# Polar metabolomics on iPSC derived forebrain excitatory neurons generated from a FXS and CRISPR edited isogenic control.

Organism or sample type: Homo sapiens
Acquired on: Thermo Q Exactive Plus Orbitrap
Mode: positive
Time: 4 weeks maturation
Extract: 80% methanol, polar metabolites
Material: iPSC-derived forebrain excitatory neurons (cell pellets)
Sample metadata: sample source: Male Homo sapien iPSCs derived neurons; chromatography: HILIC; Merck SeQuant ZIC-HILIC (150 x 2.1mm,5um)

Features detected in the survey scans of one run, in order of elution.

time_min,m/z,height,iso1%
13.77,153.066,2.5e4,-
13.77,227.102,2.4e4,-
13.79,105.074,2.7e4,-
13.79,195.974,2.5e4,-
13.79,149.082,2.3e4,-
13.79,149.071,2.3e4,-
13.79,136.112,2.0e4,-
13.79,111.075,1.9e4,-
13.82,299.949,2.6e4,-
13.82,213.123,2.5e4,-
13.82,242.999,2.4e4,-
13.84,95.061,4.2e5,-
13.84,120.091,4.5e4,-
13.84,171.157,2.4e4,-
13.84,116.127,2.2e4,-
13.87,100.112,5.0e5,-
13.87,204.008,2.7e4,-
13.87,140.070,2.6e4,-
13.87,340.884,2.5e4,-
13.87,260.011,2.4e4,-
13.87,192.102,2.2e4,-
13.89,106.051,2.6e4,-
13.89,84.056,2.2e4,-
13.89,76.104,2.2e4,-
13.89,140.997,2.1e4,-
13.91,221.017,3.5e4,-
13.91,146.154,2.3e4,-
13.94,113.060,2.2e4,-
13.96,212.085,5.1e4,-
13.96,220.170,2.6e4,-
13.96,326.280,2.4e4,-
13.96,283.165,2.1e4,-
13.96,180.138,2.0e4,-
13.99,106.053,2.9e4,-
13.99,234.149,1.9e4,-
14.01,160.116,2.7e4,-
14.01,142.098,2.4e4,-
14.01,115.055,2.3e4,-
14.01,341.880,2.1e4,-
14.04,185.129,2.7e4,-
14.06,95.061,3.9e5,-
14.06,85.051,2.9e4,-
14.06,124.938,2.5e4,-
14.06,142.052,2.3e4,-
14.08,188.107,2.6e4,-
14.08,116.002,2.5e4,-
14.08,325.903,2.4e4,-
14.08,140.070,2.3e4,-
14.11,242.175,3.1e4,-
14.13,127.123,3.2e4,-
14.13,119.093,2.0e4,-
14.16,100.112,4.5e5,-
14.16,251.070,2.4e4,-
14.16,203.107,2.1e4,-
14.18,120.091,3.8e4,-
14.18,236.995,2.7e4,-
14.18,226.904,2.6e4,-
14.18,260.880,2.1e4,-
14.20,86.097,3.4e5,7
14.20,111.056,2.0e5,-
14.20,118.081,3.6e4,-
14.20,74.118,2.8e4,-
14.20,357.934,2.7e4,-
14.20,149.071,2.2e4,-
14.20,285.181,2.1e4,-
14.20,84.056,1.9e4,-
14.23,190.134,2.0e4,-
14.25,241.179,2.9e4,-
14.25,167.081,1.9e4,-
14.28,71.069,2.3e4,-
14.30,107.061,3.0e4,-
14.30,285.200,2.7e4,-
14.30,222.149,2.0e4,-
14.33,74.095,1.0e5,-
14.33,118.082,6.5e4,-
14.33,183.169,2.9e4,-
14.33,121.076,2.7e4,-
14.33,140.997,2.2e4,-
14.33,228.123,2.2e4,-
14.37,114.092,5.1e5,-
14.37,129.070,2.7e4,-
14.37,180.138,2.4e4,-
14.37,140.071,2.3e4,-
14.37,173.129,2.1e4,-
14.37,175.131,2.1e4,-
14.37,137.107,2.0e4,-
14.37,370.233,1.9e4,-
14.37,256.890,1.8e4,-
14.40,86.097,3.1e5,-
14.40,168.077,2.6e4,-
14.40,154.098,2.6e4,-
14.40,220.170,2.4e4,-
14.40,164.115,2.2e4,-
14.42,95.061,4.1e5,-
14.42,124.041,9.7e4,-
14.42,159.100,3.1e4,-
14.42,227.103,2.6e4,-
14.42,118.069,2.5e4,-
14.42,203.184,2.3e4,-
14.45,100.112,5.1e5,-
14.45,110.072,2.3e5,-
14.45,127.098,8.3e4,-
14.45,373.322,2.9e4,-
14.45,133.105,2.2e4,-
14.45,148.087,2.0e4,-
14.45,223.119,2.0e4,-
14.45,106.051,1.9e4,-
14.47,118.091,1.2e5,-
14.47,212.105,5.1e4,-
14.47,257.930,3.1e4,-
14.47,172.146,2.8e4,-
14.47,87.045,2.8e4,-
14.47,108.056,2.7e4,-
14.47,207.107,2.0e4,-
14.47,183.113,1.9e4,-
14.50,74.099,1.3e5,-
14.50,236.995,2.7e4,-
14.50,74.117,2.7e4,-
14.50,87.100,2.5e4,-
14.50,280.984,2.4e4,-
14.50,170.129,2.1e4,-
14.50,244.902,2.0e4,-
14.52,155.107,2.5e4,-
14.54,120.092,3.7e4,-
14.54,204.008,3.0e4,-
14.54,105.074,2.9e4,-
14.54,126.103,2.0e4,-
14.54,174.113,2.0e4,-
14.54,267.173,1.9e4,-
14.57,212.085,5.1e4,-
14.57,232.170,3.3e4,-
14.57,162.113,2.3e4,-
14.57,197.129,2.0e4,-
14.59,88.073,2.8e4,-
14.59,158.137,2.0e4,-
14.62,86.097,2.7e5,-
14.62,118.082,6.6e4,-
14.62,74.103,4.6e4,-
14.62,118.092,3.2e4,-
14.62,235.080,2.6e4,-
14.62,181.122,2.3e4,-
14.62,238.144,2.2e4,-
14.62,284.206,2.1e4,-
14.64,120.091,5.1e4,-
14.64,118.074,2.9e4,-
14.64,341.880,2.1e4,-
14.64,125.096,1.9e4,-
14.64,235.181,1.8e4,-
14.66,70.066,2.5e5,-
14.66,226.904,2.2e4,-
14.69,201.123,2.3e4,-
14.71,100.112,4.6e5,-
14.71,95.061,4.2e5,-
14.71,146.154,2.2e4,-
14.71,153.066,2.1e4,-
14.71,119.093,2.1e4,-
14.74,156.150,3.6e4,-
14.74,239.106,2.7e4,-
14.74,116.127,1.9e4,-
14.76,118.082,7.0e4,-
14.76,275.175,2.3e4,-
14.76,115.055,2.2e4,-
14.79,83.050,2.2e4,-
14.81,85.051,2.4e4,-
14.81,196.133,2.0e4,-
14.81,98.985,2.0e4,-
14.81,173.129,1.9e4,-
14.83,95.061,4.1e5,-
14.86,172.146,3.0e4,-
14.86,159.100,2.7e4,-
14.86,236.995,2.6e4,-
14.86,235.180,2.5e4,-
14.86,183.102,2.3e4,-
14.86,184.133,2.3e4,-
14.86,187.108,2.2e4,-
14.86,154.098,2.0e4,-
14.86,129.070,2.0e4,-
14.88,212.106,5.1e4,-
14.88,213.123,2.8e4,-
14.88,234.149,2.7e4,-
14.88,458.848,2.4e4,-
14.88,122.060,2.2e4,-
14.88,228.123,2.2e4,-
14.88,365.105,2.2e4,-
14.88,175.131,1.9e4,-
14.88,119.049,1.9e4,-
14.91,118.091,7.5e4,-
14.91,118.083,6.4e4,-
14.91,97.065,2.0e4,-
14.93,200.201,2.8e4,-
14.93,194.154,2.3e4,-
14.96,124.041,1.1e5,-
14.96,241.180,3.3e4,-
14.98,120.091,4.0e4,-
14.98,88.079,2.9e4,-
14.98,209.165,2.4e4,-
14.98,275.175,2.2e4,-
14.98,181.097,1.9e4,-
15.00,95.061,4.1e5,-
15.00,107.061,2.5e4,-
15.00,261.121,2.0e4,-
15.00,196.170,1.9e4,-
15.03,74.095,1.1e5,-
15.03,140.021,3.1e4,-
15.03,212.165,2.3e4,-
15.05,276.975,2.4e4,-
15.08,118.092,2.7e4,-
15.08,244.902,1.9e4,-
15.10,188.107,2.2e4,-
15.10,130.032,2.0e4,-
15.12,71.069,2.4e4,-
15.12,84.056,1.9e4,-
15.12,206.190,1.8e4,-
15.15,155.982,3.4e4,-
15.15,118.069,2.3e4,-
15.15,153.066,2.3e4,-
15.17,281.939,3.3e4,-
15.17,140.070,2.9e4,-
15.20,95.061,4.1e5,-
15.20,198.001,2.4e4,-
15.20,164.115,2.2e4,-
15.22,100.113,5.0e5,-
15.22,86.097,3.2e5,-
15.22,149.071,2.5e4,-
15.22,405.200,2.1e4,-
15.22,137.082,1.9e4,-
15.25,83.061,3.0e5,-
15.25,120.091,4.8e4,-
15.25,105.074,2.5e4,-
15.25,297.242,2.3e4,-
15.27,239.106,2.4e4,-
15.27,76.104,2.2e4,-
15.27,238.144,2.1e4,-
15.27,228.123,2.1e4,-
15.27,158.137,2.0e4,-
15.27,103.076,2.0e4,-
15.27,227.201,2.0e4,-
15.27,185.117,1.9e4,-
15.27,299.949,1.9e4,-
15.29,181.031,2.9e4,-
15.29,223.119,2.7e4,-
15.29,284.206,2.2e4,-
15.29,220.170,2.2e4,-
15.29,230.175,2.0e4,-
15.32,118.083,6.7e4,-
15.32,159.100,3.0e4,-
15.32,113.060,2.9e4,-
15.32,146.154,2.4e4,-
15.32,123.092,2.2e4,-
15.34,142.052,2.7e4,-
15.34,326.280,2.4e4,-
15.34,115.055,2.2e4,-
15.34,183.102,2.1e4,-
15.34,140.986,1.9e4,-
15.34,89.073,1.8e4,-
15.37,95.061,4.1e5,-
15.37,116.127,2.6e4,-
15.37,131.082,2.5e4,-
15.37,285.200,2.4e4,-
15.37,226.904,2.3e4,-
15.37,173.129,2.1e4,-
15.37,174.113,2.0e4,-
15.37,97.065,1.9e4,-
15.39,238.180,3.4e4,-
15.39,107.050,2.9e4,-
15.39,290.269,2.1e4,-
15.42,186.112,3.1e4,-
15.44,227.102,2.5e4,-
15.46,213.148,2.2e4,-
15.46,133.086,1.9e4,-
15.49,120.056,2.7e4,-
15.49,118.099,2.6e4,-
15.49,196.133,2.1e4,-
15.49,203.107,2.1e4,-
15.51,164.115,2.2e4,-
15.51,108.056,2.2e4,-
15.51,134.060,1.9e4,-
15.54,234.149,2.3e4,-
15.56,95.061,3.9e5,-
15.56,115.123,2.1e5,-
15.56,251.201,2.6e4,-
15.56,220.170,2.2e4,-
15.56,103.076,2.1e4,-
15.56,185.129,2.1e4,-
15.56,118.074,2.0e4,-
15.56,198.124,2.0e4,-
15.58,166.098,2.9e4,-
15.58,276.975,2.3e4,-
15.58,110.097,2.1e4,-
15.58,124.938,2.0e4,-
15.58,206.190,2.0e4,-
15.61,235.180,2.5e4,-
15.61,181.122,2.2e4,-
15.61,209.165,2.0e4,-
15.63,163.123,2.4e4,-
15.63,149.082,2.3e4,-
15.66,95.061,4.1e5,-
15.66,213.123,2.6e4,-
15.66,228.196,2.0e4,-
15.66,126.103,2.0e4,-
15.66,98.985,1.9e4,-
15.68,219.983,3.2e4,-
15.68,228.123,2.4e4,-
15.71,212.085,5.2e4,-
15.71,97.085,3.0e4,-
15.71,131.082,2.4e4,-
15.73,74.061,2.3e5,-
15.73,120.090,3.2e4,-
15.73,314.269,2.4e4,-
15.73,183.102,2.3e4,-
15.73,140.070,2.1e4,-
15.73,162.907,2.0e4,-
15.75,106.051,2.5e4,-
15.75,197.017,2.4e4,-
15.75,158.137,2.1e4,-
15.75,132.077,2.0e4,-
15.78,95.061,3.9e5,-
15.78,269.247,1.8e4,-
15.80,203.184,2.7e4,-
15.80,127.123,2.7e4,-
15.80,107.061,2.6e4,-
15.83,108.056,2.3e4,-
15.85,115.123,2.2e5,-
15.85,187.108,2.0e4,-
15.87,180.138,2.7e4,-
15.87,236.995,2.2e4,-
15.87,242.999,2.0e4,-
15.90,118.075,2.4e4,-
15.90,173.129,2.4e4,-
15.90,133.105,2.4e4,-
15.90,244.902,2.1e4,-
15.92,120.091,3.4e4,-
15.92,118.069,2.3e4,-
15.92,240.171,2.2e4,-
15.92,222.966,2.0e4,-
15.92,186.149,1.9e4,-
15.92,174.113,1.9e4,-
15.92,188.107,1.8e4,-
15.95,95.061,3.8e5,-
15.95,119.040,2.4e4,-
15.95,213.148,2.1e4,-
15.97,106.050,2.1e4,-
15.97,183.113,1.9e4,-
16.02,104.107,4.7e5,-
16.02,251.070,2.7e4,-
16.02,238.144,2.3e4,-
16.02,185.117,1.9e4,-
16.04,159.169,2.4e4,-
16.07,129.070,2.1e4,-
16.07,131.082,2.1e4,-
16.09,120.091,3.8e4,-
16.09,115.055,3.1e4,-
16.09,167.090,2.4e4,-
16.09,206.190,2.0e4,-
16.12,103.076,2.3e4,-
16.12,201.123,2.1e4,-
16.17,83.061,2.8e5,-
16.17,116.962,2.6e4,-
16.19,100.112,4.8e5,-
16.19,124.041,9.5e4,-
16.19,74.103,4.9e4,-
16.19,181.031,2.7e4,-
16.19,137.107,2.7e4,-
16.19,190.134,2.2e4,-
16.19,196.170,2.0e4,-
16.21,95.061,4.1e5,-
16.21,105.074,2.3e4,-
16.21,184.170,2.0e4,-
16.24,86.097,2.9e5,-
16.26,104.107,3.8e5,-
16.26,164.120,2.9e4,-
16.26,269.247,2.2e4,-
16.26,389.345,1.9e4,-
16.29,239.106,2.3e4,-
16.29,284.206,2.2e4,-
16.29,126.128,2.0e4,-
16.31,95.061,4.2e5,-
16.31,228.123,2.9e4,-
